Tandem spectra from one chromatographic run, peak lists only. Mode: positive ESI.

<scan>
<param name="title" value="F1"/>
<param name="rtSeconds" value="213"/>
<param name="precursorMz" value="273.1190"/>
<x>254.095 255.099 213.069 231.078 258.103 175.085 187.091 273.118 169.083 177.161 231.978 255.065 245.176 234.037 197.081 229.136 189.053 158.062 233.035 223.049 171.034 192.953 230.080 170.058 231.127 214.065 234.070 215.061 136.062 127.057 192.012 188.903 235.011 201.041 259.137 121.031</x>
<rel_int>100 37 36 14 13 11 9 9 7 7 6 6 6 6 6 6 5 5 5 5 5 5 5 5 5 4 4 4 4 4 4 4 4 4 3 3</rel_int>
</scan>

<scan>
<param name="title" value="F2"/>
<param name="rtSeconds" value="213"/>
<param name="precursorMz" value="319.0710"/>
<x>239.086 238.007 177.054 257.096 304.194 240.086 279.079 303.147 279.006 279.098 302.136 279.058 161.914 231.058 280.116 303.085 223.012 237.044 178.016 186.053 281.047 188.004 261.074 278.066 191.088 236.999 124.042 165.022 141.006 303.193 241.032 237.025 199.119 236.017 281.026 302.180</x>
<rel_int>100 14 12 9 9 9 8 7 6 6 6 5 5 5 4 4 4 4 4 4 4 3 3 3 3 3 3 3 3 3 3 3 3 3 3 2</rel_int>
</scan>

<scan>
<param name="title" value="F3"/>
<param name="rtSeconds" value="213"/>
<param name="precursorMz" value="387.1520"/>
<x>373.153 347.109 214.044 301.093 192.087 372.077 347.074 292.002 355.089 345.078 241.101 287.032 354.218 351.211 333.123 361.167 328.250 307.037 325.189 371.100 343.118 327.155 301.047 344.098 358.108 297.081 145.036 283.093 329.097 260.094 306.996 350.130 175.035 203.063 245.047 260.799</x>
<rel_int>100 77 45 45 40 39 38 38 36 36 35 33 32 31 30 30 26 26 25 25 25 24 23 23 23 23 22 22 22 21 21 21 20 20 20 20</rel_int>
</scan>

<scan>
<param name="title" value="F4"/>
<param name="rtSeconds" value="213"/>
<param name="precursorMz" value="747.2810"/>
<x>409.110 379.098 207.066 177.054 175.039 363.061 391.101 410.113 279.041 380.101 291.046 321.056 443.090 393.078 485.109 169.008 145.030 178.060 333.053 381.102 309.045 425.083 381.079 375.068 465.095 361.086 587.125 309.067 453.102 147.045 392.105 345.049 551.111 207.141 497.098 213.035</x>
<rel_int>100 52 31 27 25 24 24 16 13 12 12 12 11 11 9 9 8 7 6 5 5 5 4 4 4 4 3 3 3 3 3 3 3 2 2 2</rel_int>
</scan>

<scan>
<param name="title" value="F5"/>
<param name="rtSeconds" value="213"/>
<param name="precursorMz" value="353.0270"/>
<x>313.081 198.036 312.057 337.156 254.867 193.006 267.086 155.986 161.097 314.084 325.106 246.996 293.129 295.074 224.015 335.134 286.049 324.176 223.028 199.059 313.104 137.057 241.039 322.072 141.972 185.999 337.204 298.130 316.156 310.074 275.037 278.052 307.105 265.116 182.105 164.864</x>
<rel_int>100 42 38 30 30 28 28 25 25 22 21 20 19 18 18 17 16 16 15 14 14 14 14 14 14 14 14 14 13 12 12 12 12 11 11 11</rel_int>
</scan>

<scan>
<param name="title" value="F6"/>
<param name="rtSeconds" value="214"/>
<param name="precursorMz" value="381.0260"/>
<x>145.029 177.055 341.097 363.135 81.064 299.001 299.183 258.030 326.999 265.983 223.085 363.175 161.069 351.096 301.133 167.065 185.015 324.213 365.172 306.076 312.110 338.070 363.055 253.058 256.119 293.097 114.995 340.213 364.190 163.120 215.035</x>
<rel_int>100 71 61 61 60 51 47 47 39 36 35 32 31 30 26 24 23 23 23 23 23 22 22 22 22 22 22 21 21 20 20</rel_int>
</scan>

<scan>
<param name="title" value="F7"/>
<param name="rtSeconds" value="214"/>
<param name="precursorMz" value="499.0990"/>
<x>318.033 301.099 227.057 163.038 306.115 457.202 459.284 393.102 410.057 225.024 484.095 406.087 423.187 177.059 314.054 362.964 454.148 441.064 441.903 175.039 425.070 342.055 442.128 207.068 287.105 419.022 419.051 481.129 296.065 243.027 257.105 366.184 445.193 181.049 186.141 296.351</x>
<rel_int>100 89 86 76 69 64 64 56 55 54 54 54 54 50 50 50 50 44 44 44 40 39 39 39 39 38 37 37 36 35 34 34 34 34 34 33</rel_int>
</scan>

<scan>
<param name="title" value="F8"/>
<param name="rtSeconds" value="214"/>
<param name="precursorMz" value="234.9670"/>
<x>195.063 195.931 193.050 195.025 193.005 196.014 197.045 197.003 197.933 176.961 122.935 219.029 195.134 177.047 194.009 196.027 213.070 130.077 180.037 201.081 214.065 216.042 217.043 151.035 174.054 218.023 198.015 193.189 194.953 176.029 145.024 151.115 154.054</x>
<rel_int>100 86 58 34 30 25 24 23 22 18 17 15 15 14 13 12 11 11 10 10 10 10 10 9 8 8 8 8 8 8 7 7 7</rel_int>
</scan>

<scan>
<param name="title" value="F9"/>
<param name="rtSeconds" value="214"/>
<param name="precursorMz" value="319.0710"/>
<x>239.087 279.094 281.031 177.056 301.187 305.080 300.366 302.180 185.139 279.059 178.059 145.030 257.102 303.150 233.995 300.200 256.894 241.074 302.096 232.983 241.096 303.111 277.098 190.055 235.059 302.068 195.887 304.192 281.055 192.087 216.964 240.088 301.057 301.154 172.109</x>
<rel_int>100 75 57 42 40 33 33 28 27 26 26 26 23 21 20 20 19 18 17 16 16 16 16 16 16 15 15 15 14 14 14 14 14 14 14</rel_int>
</scan>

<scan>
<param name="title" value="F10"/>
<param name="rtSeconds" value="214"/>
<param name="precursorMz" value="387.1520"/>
<x>324.191 372.141 192.086 326.087 168.133 345.020 343.144 185.085 348.007 228.047 132.084 347.138 349.090 229.091 341.124 227.084 347.062 299.052 309.064 369.150 373.254 219.005 213.017 301.135 354.129 324.176 200.048 351.175 304.031 346.070 346.125 340.080 368.144 350.091 291.060 199.159</x>
<rel_int>100 97 96 86 78 76 74 71 70 69 67 62 61 60 60 59 55 54 54 53 52 52 51 50 50 49 49 49 49 49 49 48 47 47 46 45</rel_int>
</scan>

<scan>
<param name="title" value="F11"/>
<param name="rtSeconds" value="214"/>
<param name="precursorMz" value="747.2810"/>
<x>409.111 391.100 379.100 207.064 177.055 363.065 175.041 410.116 393.075 321.055 392.104 145.030 291.043 443.093 411.106 279.042 497.107 333.056 169.008 380.107 381.082 485.103 551.114 309.047 319.077 223.020 279.083 453.097 425.085 309.066 305.055 261.029</x>
<rel_int>100 35 27 22 18 14 14 12 12 11 9 9 9 7 6 5 5 5 5 4 4 4 3 3 3 3 3 2 2 2 2 2</rel_int>
</scan>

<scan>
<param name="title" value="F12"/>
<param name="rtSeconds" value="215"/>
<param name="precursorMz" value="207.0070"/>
<x>175.039 147.045 119.050 91.056 129.033 192.043 176.043 131.043 179.070 167.028 101.038 180.079 120.054 189.037 174.030 193.047 145.030 167.008 148.042 192.867 165.013 180.137 157.042 148.052 67.887 79.106 177.045 85.943 132.159</x>
<rel_int>100 84 70 45 15 10 8 7 6 6 6 5 5 5 4 4 4 4 4 3 3 3 3 3 3 3 3 3 3</rel_int>
</scan>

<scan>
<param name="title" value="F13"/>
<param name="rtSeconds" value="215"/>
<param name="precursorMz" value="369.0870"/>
<x>207.066 175.040 147.043 351.086 119.050 208.070 176.043 352.087 319.059 309.082 148.046 209.072 91.055 323.092 129.031 333.081 313.108 291.062</x>
<rel_int>100 79 20 13 12 10 7 4 4 3 3 3 3 3 3 3 2 2</rel_int>
</scan>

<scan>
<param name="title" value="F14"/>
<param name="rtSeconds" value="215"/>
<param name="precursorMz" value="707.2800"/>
<x>177.055 207.066 175.039 145.028 147.044 119.048 117.030 208.069 178.061 321.095 146.035 176.044 178.052 91.056 129.034 148.049 342.115</x>
<rel_int>100 91 71 50 17 13 13 9 7 5 4 3 3 3 3 3 2</rel_int>
</scan>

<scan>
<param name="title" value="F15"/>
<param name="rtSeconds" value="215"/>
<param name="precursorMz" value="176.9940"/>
<x>145.030 117.033 89.039 96.962 149.059 118.038 137.989 146.032 98.963 105.074 147.046 134.036 137.978 139.990 162.031 128.949 120.053 109.046 119.044 165.050 157.041 149.020 90.041 165.074</x>
<rel_int>100 76 26 24 19 9 8 8 7 5 4 4 4 4 3 3 2 2 2 2 2 2 2 2</rel_int>
</scan>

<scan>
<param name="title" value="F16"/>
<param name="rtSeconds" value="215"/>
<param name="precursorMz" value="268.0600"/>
<x>229.066 211.055 227.086 181.044 199.055 230.028 167.067 253.074 186.053 209.076 230.069 229.103 230.047 197.077 183.064 249.067 251.082 227.050 98.976 171.036 228.230 252.090 228.095 173.037 230.012 250.148 225.087 249.141 187.959 209.043 251.060 253.101 240.080 207.062 212.052</x>
<rel_int>100 58 30 26 14 12 10 10 9 9 9 8 7 7 5 5 4 4 4 4 4 4 4 4 4 3 3 3 3 3 3 3 3 3 3</rel_int>
</scan>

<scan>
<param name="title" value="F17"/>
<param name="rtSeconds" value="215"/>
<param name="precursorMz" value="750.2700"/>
<x>177.055 207.064 175.039 393.078 363.067 145.029 147.044 178.060 321.054 291.048 411.119 748.205 119.046 208.072 303.049 345.056 333.046 410.121 176.045 409.107 333.062 497.109 279.043 333.006 375.060 425.080 410.054 349.090 292.049 241.031 233.166 364.062 169.007 317.053 453.095 183.027</x>
<rel_int>100 100 60 42 38 29 25 21 20 19 19 16 15 15 14 14 13 12 12 12 12 12 11 11 11 10 10 9 9 9 8 8 8 8 8 8</rel_int>
</scan>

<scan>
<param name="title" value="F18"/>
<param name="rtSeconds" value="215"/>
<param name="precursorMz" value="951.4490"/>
<x>433.141 177.057 403.129 207.066 291.114 287.104 227.083 275.976 451.154 129.031 393.030 453.272 363.063 463.145 321.103 451.181 288.138 145.031 323.107 269.096 333.055 617.099 420.148 421.140 287.014 359.139 587.118 705.537 334.063 353.119 434.137 175.045 303.097 257.102 325.128 279.042</x>
<rel_int>100 76 74 54 48 36 35 34 33 29 28 23 23 23 22 22 22 21 21 20 18 17 17 16 16 15 15 15 14 14 14 14 13 13 12 12</rel_int>
</scan>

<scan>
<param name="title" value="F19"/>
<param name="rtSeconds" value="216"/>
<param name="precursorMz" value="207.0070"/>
<x>147.045 175.040 119.050 91.055 192.040 129.034 188.072 176.042 164.047 169.047 167.031 148.045 177.041 101.040 149.021 192.108 132.020 192.051 165.014 92.056 135.044 173.027 179.066 121.070 151.036 189.083 162.028 191.110 174.036 188.039 188.190 134.032 174.024</x>
<rel_int>100 100 100 46 14 13 10 10 9 9 8 7 7 6 5 5 5 5 4 4 4 4 4 3 3 3 3 3 3 3 3 3 3</rel_int>
</scan>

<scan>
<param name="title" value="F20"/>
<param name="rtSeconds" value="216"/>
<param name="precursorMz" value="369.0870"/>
<x>207.066 175.039 351.084 147.045 119.049 208.070 329.131 323.092 319.055 333.085 352.089 309.074 353.104 283.123 227.090 176.046 327.077 289.044 275.076 291.071 247.082 148.051 277.063 290.071 337.063 269.044 330.134 129.035 328.077 301.133 295.097 177.055 353.202 352.128 91.054 332.147</x>
<rel_int>100 68 42 15 12 11 11 10 9 8 6 6 5 5 4 4 4 4 4 4 4 3 3 3 3 3 3 3 3 3 2 2 2 2 2 2</rel_int>
</scan>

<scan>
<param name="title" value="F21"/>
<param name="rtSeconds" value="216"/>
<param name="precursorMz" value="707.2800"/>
<x>207.066 177.055 175.038 145.029 176.042 178.058 208.072 147.046 147.034 321.097 117.032 119.051 369.125 393.077 339.108 567.334 208.059 146.028 161.063 286.122 148.047 621.112</x>
<rel_int>100 82 70 34 9 8 8 7 7 7 7 6 4 3 3 2 2 2 2 2 2 2</rel_int>
</scan>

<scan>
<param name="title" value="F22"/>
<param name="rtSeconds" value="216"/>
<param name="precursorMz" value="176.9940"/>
<x>117.035 145.029 89.040 149.062 96.962 137.987 162.026 98.960 118.039 162.038 146.033 97.965 134.039 150.066 121.065 128.954 139.988 133.030</x>
<rel_int>100 93 37 22 20 8 8 7 6 5 5 5 4 4 3 3 3 2</rel_int>
</scan>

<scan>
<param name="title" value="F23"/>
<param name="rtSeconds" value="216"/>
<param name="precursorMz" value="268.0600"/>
<x>229.066 211.054 187.957 209.033 199.054 228.981 227.049 181.042 167.068 212.055 230.042 188.967 229.988 229.098 205.969 268.062 183.059 240.078 189.972 188.953 95.086 140.105 230.073 230.011 228.070 230.997 226.053 229.042 223.074 118.990 227.082 227.127 193.042</x>
<rel_int>100 73 33 27 26 17 17 16 12 12 12 12 12 11 11 9 9 8 8 8 8 8 7 6 6 6 6 6 6 6 5 5 5</rel_int>
</scan>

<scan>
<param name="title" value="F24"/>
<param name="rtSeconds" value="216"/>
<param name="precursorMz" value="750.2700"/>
<x>689.192 323.093 513.143 175.040 207.064 145.028 689.224 177.061 415.059 525.179 177.050 527.148 690.195 547.037 687.211 393.109 363.066 525.156 713.193 393.030 411.115 431.113 387.058 732.233 291.051 345.055 411.134 485.072 537.219 297.113 587.201 292.049 549.226 391.108 207.051 569.169</x>
<rel_int>100 87 61 56 52 47 47 45 45 42 42 41 34 29 28 27 25 24 23 21 21 20 18 18 17 17 17 17 16 16 16 15 15 15 15 15</rel_int>
</scan>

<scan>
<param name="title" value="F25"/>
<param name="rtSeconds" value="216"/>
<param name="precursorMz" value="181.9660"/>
<x>145.030 117.033 97.970 98.962 139.991 100.956 89.040 113.963 158.061 141.984 167.003 141.958 118.969 145.133 102.956 141.945 145.169 168.036 89.100 99.966 168.096 101.957 96.010 142.047 157.100 96.962 170.000 143.938 100.935 140.138 130.068 163.051 126.906 155.075 139.085</x>
<rel_int>100 75 41 40 28 28 27 18 12 12 12 11 10 9 7 6 6 5 5 5 5 5 5 5 5 4 4 4 4 4 4 4 3 3 3</rel_int>
</scan>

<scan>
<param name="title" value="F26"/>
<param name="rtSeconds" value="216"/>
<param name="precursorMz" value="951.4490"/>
<x>177.056 145.028 389.153 531.851 177.173 415.127 391.137 257.098 317.112 216.093 566.165 207.060 385.156 373.120 267.121 433.147 375.121 926.180 455.102 908.196 324.100 416.138 261.884 440.023 323.096 659.190 759.289 371.148 448.898 299.111 371.130 301.073 434.141 357.132 433.328 773.456</x>
<rel_int>100 32 32 27 22 22 20 19 19 17 16 15 15 14 13 13 12 12 11 10 10 10 10 10 10 9 9 9 9 9 9 9 9 8 8 8</rel_int>
</scan>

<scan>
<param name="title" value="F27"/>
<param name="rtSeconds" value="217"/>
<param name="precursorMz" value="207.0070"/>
<x>119.050 147.045 194.998 149.016 192.039 169.049 149.055 175.045 148.050 189.045 147.085 191.036 175.031 182.068 167.083 173.165 143.098 164.970 195.010 91.051 167.029 83.051 174.937 167.054 135.079 96.964 129.037 176.043 92.064 161.101 161.027</x>
<rel_int>100 61 61 46 36 32 31 28 25 23 23 23 20 19 19 19 18 17 17 17 16 15 15 13 13 13 13 13 12 12 12</rel_int>
</scan>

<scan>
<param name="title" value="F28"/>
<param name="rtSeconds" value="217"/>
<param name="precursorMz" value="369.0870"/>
<x>175.041 207.067 329.060 307.148 351.131 204.995 327.128 246.022 333.121 337.064 351.184 328.023 355.078 355.136 351.103 327.085 178.975 331.082 354.104 354.054 147.043 303.083 353.187 351.147 315.121 327.112 265.115 336.057 287.054 209.049 313.040 293.074 307.103 244.010 327.045 229.058</x>
<rel_int>100 99 39 31 30 30 29 27 27 21 19 18 18 17 17 17 17 16 16 16 14 14 14 13 13 12 12 11 11 11 10 10 10 10 10 10</rel_int>
</scan>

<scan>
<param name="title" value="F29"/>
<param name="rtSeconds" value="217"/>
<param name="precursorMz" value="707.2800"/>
<x>207.068 177.055 175.042 208.072 145.026 342.147 178.057 170.063 512.154 81.030 569.792 478.471 663.165 146.028 597.078 707.271 199.149 386.156 510.148 647.215 312.053 623.126 275.117 645.197 267.043 197.044 345.120 423.148 444.088 471.189 485.117 529.072 554.263 109.030 441.184 291.055</x>
<rel_int>100 98 63 38 37 28 25 20 20 18 17 15 15 13 12 11 10 10 10 10 10 10 10 10 9 9 9 9 9 9 9 9 9 8 8 8</rel_int>
</scan>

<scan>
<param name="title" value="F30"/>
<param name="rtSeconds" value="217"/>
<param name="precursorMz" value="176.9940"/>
<x>145.029 117.035 89.040 149.060 146.032 96.962 134.038 118.039 98.962 162.031 147.044 139.995 90.045</x>
<rel_int>100 96 30 27 13 9 8 8 6 4 3 2 2</rel_int>
</scan>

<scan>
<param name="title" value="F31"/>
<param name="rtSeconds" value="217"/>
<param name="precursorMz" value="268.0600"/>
<x>229.066 211.055 187.955 205.969 188.967 268.060 181.046 199.053 230.072 227.041 189.970 228.978 230.998 188.954 229.991 240.074 209.114 212.059 256.070 228.082 219.948 209.042 185.962 193.044 226.049 81.074 227.094 160.970 251.049 167.062 183.062 226.998 252.079 254.085 219.935 203.031</x>
<rel_int>100 85 55 29 29 25 24 23 23 21 21 20 19 14 13 13 13 12 12 12 11 11 11 10 9 9 9 9 9 8 8 8 7 7 7 6</rel_int>
</scan>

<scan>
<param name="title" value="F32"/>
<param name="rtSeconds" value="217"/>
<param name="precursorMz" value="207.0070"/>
<x>147.046 195.001 175.042 119.052 84.962 91.056 129.039 165.037 161.094 147.077 193.103 169.044 149.092 201.074 121.065 169.014 196.003 125.046 167.009 176.040 177.054 147.115 160.015 149.059 191.144 194.069 165.021 181.103 123.048 190.129 187.059 106.048 165.012 151.038</x>
<rel_int>100 64 59 55 42 36 30 29 28 27 27 25 25 25 25 23 20 19 17 17 17 17 16 16 14 14 14 14 13 13 12 12 12 12</rel_int>
</scan>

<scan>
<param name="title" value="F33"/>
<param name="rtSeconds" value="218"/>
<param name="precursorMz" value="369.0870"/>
<x>175.040 207.066 327.083 324.172 333.211 227.171 289.999 328.080 199.159 310.071 369.092 315.191 354.112 328.988 307.151 226.165 267.002 147.046 208.068 331.063 207.202 325.174 287.085 351.119 237.160 197.129 292.090 308.067 351.145 327.008 330.181 177.059 225.069 281.082 354.046 351.208</x>
<rel_int>100 81 35 19 18 16 14 13 13 13 12 12 12 11 11 11 11 11 11 10 10 10 10 10 9 9 9 9 9 9 8 8 8 8 8 7</rel_int>
</scan>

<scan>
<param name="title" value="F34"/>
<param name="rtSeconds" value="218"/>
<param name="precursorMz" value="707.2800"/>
<x>177.056 145.029 175.037 207.060 688.299 89.040 125.063 257.179 393.985 257.956 449.087 146.041 350.094 495.176 587.207 628.580 273.083 276.003 534.051 690.434 396.043 603.584 403.161 567.813 640.208 665.103 443.985 299.920 263.079 365.106 472.125 493.053 501.174 262.115 490.144 99.046</x>
<rel_int>100 63 56 50 39 37 37 36 28 24 23 22 22 22 22 22 21 21 21 20 20 20 19 19 19 19 17 17 17 17 16 16 16 16 16 15</rel_int>
</scan>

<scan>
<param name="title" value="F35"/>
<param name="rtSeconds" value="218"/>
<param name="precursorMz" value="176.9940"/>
<x>145.030 117.034 96.962 149.062 89.042 98.962 137.989 128.951 97.962 150.033 162.031 146.033 160.042 134.033 118.039 150.066 161.092 151.073 161.048 135.059 121.067 55.937 139.991 145.136 135.120 119.054 129.958 118.030 164.046 159.188 120.984 135.079</x>
<rel_int>100 76 32 31 28 21 19 12 11 10 8 6 6 6 5 5 5 5 4 4 4 4 4 4 4 4 3 3 3 3 3 2</rel_int>
</scan>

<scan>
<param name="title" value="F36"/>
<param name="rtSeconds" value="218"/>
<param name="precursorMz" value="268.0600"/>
<x>229.065 211.056 181.045 167.068 230.019 240.080 199.052 188.957 230.072 227.087 212.086 183.064 227.077 187.958 182.083 199.064 239.079 230.104 211.080 224.064 157.078 81.072 226.030 249.078 209.071 227.047 250.050 256.076 226.065 255.063 154.091 227.061 137.057 183.125 255.117 250.107</x>
<rel_int>100 76 26 18 12 12 12 11 10 9 8 8 8 7 6 6 4 4 4 4 4 4 4 4 4 4 4 4 4 3 3 3 3 3 3 3</rel_int>
</scan>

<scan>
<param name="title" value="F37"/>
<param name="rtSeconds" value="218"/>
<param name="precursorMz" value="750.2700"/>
<x>177.053 207.066 587.137 321.055 175.039 291.047 393.076 259.091 208.070 732.341 247.073 409.107 549.044 570.134 513.136 322.052 431.111 569.120 345.049 364.068 411.110 351.108 145.028 189.047 420.514 318.140 333.053 405.136 343.036 680.126 279.044 351.021 330.087 412.988 542.198 318.069</x>
<rel_int>100 90 40 29 26 22 20 19 18 18 18 18 18 17 17 17 17 16 16 16 15 15 14 14 14 14 13 13 13 13 13 13 12 12 12 12</rel_int>
</scan>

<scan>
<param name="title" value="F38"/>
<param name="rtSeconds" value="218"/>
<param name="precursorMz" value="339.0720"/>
<x>305.131 323.144 177.057 306.145 324.160 145.029 324.136 322.194 184.075 299.104 253.055 201.072 301.070 306.112 301.054 257.129 324.179 301.087 159.112 298.079 253.110 251.048 279.117 321.254 295.146 189.002 263.077 275.081 307.211 183.053 281.101 281.051 306.291</x>
<rel_int>100 28 22 14 13 12 10 9 9 9 9 8 8 8 8 7 6 6 5 5 5 5 5 4 4 4 4 4 4 4 4 4 4</rel_int>
</scan>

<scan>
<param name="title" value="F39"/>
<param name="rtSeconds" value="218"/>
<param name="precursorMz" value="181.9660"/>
<x>98.963 97.968 100.957 89.040 139.986 141.963 117.031 143.027 141.046 141.985 145.030 142.988 143.931 143.984 95.973 116.971 157.100 101.960 171.001 141.019 144.981 167.086 143.049 164.073 128.060 140.049 121.994 153.075 156.090 142.069 157.079 96.972</x>
<rel_int>100 46 42 35 18 18 18 17 15 12 11 11 11 10 8 8 6 6 6 6 6 5 5 5 5 5 5 4 4 4 4 4</rel_int>
</scan>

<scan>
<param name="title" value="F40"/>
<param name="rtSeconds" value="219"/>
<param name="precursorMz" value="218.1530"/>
<x>200.200 155.073 156.055 181.046 201.045 83.086 138.964 179.028 180.003 178.015 173.136 141.010 141.066 159.036 201.205 137.987 177.025 218.155 166.031 177.055 173.057 175.042 194.023 109.066 203.025 183.061 179.021 176.023</x>
<rel_int>100 88 85 81 80 77 58 54 53 52 50 47 43 41 39 38 35 35 33 32 31 30 30 30 30 29 28 27</rel_int>
</scan>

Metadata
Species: Lecanicillium psalliotae
Acquired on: Xevo TQ MS
Medium: brown rice
Strain: H35
Project: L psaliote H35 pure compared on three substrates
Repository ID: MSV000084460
